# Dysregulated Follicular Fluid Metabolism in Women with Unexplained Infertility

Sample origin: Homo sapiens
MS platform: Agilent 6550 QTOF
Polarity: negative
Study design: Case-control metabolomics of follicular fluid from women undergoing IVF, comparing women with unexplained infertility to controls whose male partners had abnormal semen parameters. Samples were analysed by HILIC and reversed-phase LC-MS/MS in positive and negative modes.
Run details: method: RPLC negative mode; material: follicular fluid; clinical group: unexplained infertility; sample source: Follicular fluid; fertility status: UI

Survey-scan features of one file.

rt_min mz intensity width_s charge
22.18 253.8245 3.8e2 12 -
22.18 133.8846 3.7e2 19 -
22.22 218.9301 7.8e2 68 -
22.22 177.8442 5.0e2 12 -
22.24 204.8236 5.2e2 31 -
22.24 125.8716 4.8e2 18 -
22.24 232.9827 3.7e2 13 -
22.25 154.9566 8.4e2 30 -
22.25 130.9915 6.3e2 98 -
22.25 218.9883 6.2e2 35 -
22.27 164.9271 6.1e2 7 -
22.27 170.9877 5.2e2 24 -
22.27 316.8749 3.8e2 16 -
22.29 122.8928 5.8e2 79 -
22.29 230.9860 5.6e2 50 -
22.29 184.9502 4.7e2 19 -
22.29 222.8386 4.4e2 12 -
22.30 312.8809 1.1e3 30 -
22.32 232.9217 1.2e3 23 -
22.32 272.9061 4.9e2 17 -
22.32 254.7702 3.9e2 9 -
22.32 260.7825 3.8e2 6 -
22.34 330.9793 3.5e2 9 -
22.35 220.9823 6.0e2 11 -
22.35 258.8220 5.9e2 10 -
22.35 182.9845 3.0e2 9 -
22.37 228.8610 3.8e2 15 -
22.41 158.8923 1.1e3 41 -
22.41 253.8254 5.0e2 25 -
22.41 282.9796 4.3e2 9 -
22.41 318.9823 4.3e2 11 -
22.42 216.9892 6.5e2 36 -
22.42 236.9910 4.4e2 12 -
22.42 268.9848 4.0e2 21 -
22.42 126.9022 3.8e2 12 -
22.42 292.9010 3.6e2 11 -
22.44 192.8853 7.3e2 101 -
22.44 170.9441 6.2e2 39 -
22.44 280.9843 5.2e2 42 -
22.44 252.9388 3.8e2 8 -
22.44 162.9983 3.7e2 6 -
22.46 258.7638 5.2e2 21 -
22.46 313.8789 3.6e2 17 -
22.46 202.8249 3.5e2 9 -
22.46 244.9841 3.3e2 19 -
22.46 125.8725 2.9e2 7 -
22.47 264.9899 3.8e2 10 -
22.49 136.8657 6.3e2 10 -
22.49 158.9506 5.3e2 8 -
22.49 300.9929 3.9e2 9 -
22.49 286.9874 3.0e2 8 -
22.51 204.8249 4.4e2 7 -
22.51 216.9221 3.2e2 11 -
22.52 133.8866 6.0e2 20 -
22.52 264.7805 4.7e2 11 -
22.54 250.9017 2.9e2 9 -
22.56 154.9495 1.2e3 36 -
22.56 310.8803 4.9e2 24 -
22.61 122.8932 4.7e2 23 -
22.61 154.9914 4.1e2 14 -
22.61 214.9217 3.9e2 25 -
22.63 186.8718 5.0e2 23 -
22.63 182.9541 4.0e2 19 -
22.64 268.7985 5.3e2 20 -
22.64 286.9103 3.3e2 10 -
22.64 202.8290 3.1e2 5 -
22.66 218.9265 6.0e2 7 -
22.66 228.9884 4.9e2 22 -
22.69 196.9872 2.8e2 12 -
22.73 254.9834 5.6e2 14 -
22.73 236.9927 3.6e2 10 -
22.73 216.9215 3.4e2 9 -
22.73 306.9975 3.3e2 11 -
22.78 180.9877 7.3e2 13 -
22.83 312.8774 9.1e2 12 -
22.83 134.9166 8.8e2 11 -
22.83 292.9832 3.7e2 9 -
22.85 180.8591 3.7e2 9 -
22.87 132.9183 1.1e3 11 -
22.87 260.7872 5.9e2 6 -
22.87 186.9978 3.6e2 9 -
22.88 202.7995 3.1e2 5 -
